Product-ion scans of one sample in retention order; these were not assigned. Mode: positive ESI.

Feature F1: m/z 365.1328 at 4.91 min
111.115:12 212.750:12 227.102:11 254.025:12 292.973:12 295.893:11 345.240:13 350.425:14 357.175:11 365.136:100

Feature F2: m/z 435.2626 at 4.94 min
158.144:52 194.135:63 223.178:51 259.088:56 304.156:51 334.183:52 366.146:51 417.230:52 423.709:57 433.249:100

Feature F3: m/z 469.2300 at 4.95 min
205.126:54 232.065:67 249.201:53 333.136:53 369.034:63 387.227:67 451.246:82 466.063:56 467.265:80 467.303:100

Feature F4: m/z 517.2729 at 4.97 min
91.053:81 109.066:76 200.224:84 260.024:85 304.284:100 308.066:77 334.129:81 419.271:81 497.394:87 515.292:92

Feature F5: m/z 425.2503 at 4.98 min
107.086:55 163.090:32 213.101:29 218.922:33 240.228:74 285.169:28 291.197:29 423.228:32 423.276:30 425.251:100

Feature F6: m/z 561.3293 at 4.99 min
95.085:64 111.090:71 157.087:64 223.088:67 274.087:66 329.148:74 400.216:75 438.177:66 487.751:78 559.303:100

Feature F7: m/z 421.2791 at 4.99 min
112.046:84 137.066:75 148.887:78 199.122:72 207.141:100 227.122:74 303.164:78 405.239:77 413.759:80 419.281:91

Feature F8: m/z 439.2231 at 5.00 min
147.059:75 153.042:75 249.157:92 253.182:81 289.108:69 326.661:72 337.257:74 345.209:72 436.275:94 437.253:100

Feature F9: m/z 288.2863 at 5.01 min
134.975:68 145.120:82 164.113:68 192.145:100 195.846:65 208.141:74 245.071:81 246.212:98 271.190:74 272.198:74

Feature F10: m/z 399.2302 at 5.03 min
99.050:73 139.111:73 202.133:95 215.084:95 216.790:84 227.133:100 239.104:93 334.201:95 341.125:80 397.314:87

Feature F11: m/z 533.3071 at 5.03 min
221.119:27 317.660:28 347.184:30 349.204:30 394.189:31 401.227:27 510.444:35 518.331:28 531.283:55 533.306:100

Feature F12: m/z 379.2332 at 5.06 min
205.083:28 299.137:28 301.223:29 334.191:25 335.159:24 345.251:25 357.721:28 359.220:32 360.024:29 377.191:100

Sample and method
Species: Homo sapiens
Instrument: maXis
Study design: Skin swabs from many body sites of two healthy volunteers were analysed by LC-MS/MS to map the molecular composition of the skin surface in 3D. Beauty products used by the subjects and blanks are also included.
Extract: ethanol-water (1:1)
Method: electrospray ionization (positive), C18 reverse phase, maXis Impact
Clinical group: healthy
Material: skin swab
Data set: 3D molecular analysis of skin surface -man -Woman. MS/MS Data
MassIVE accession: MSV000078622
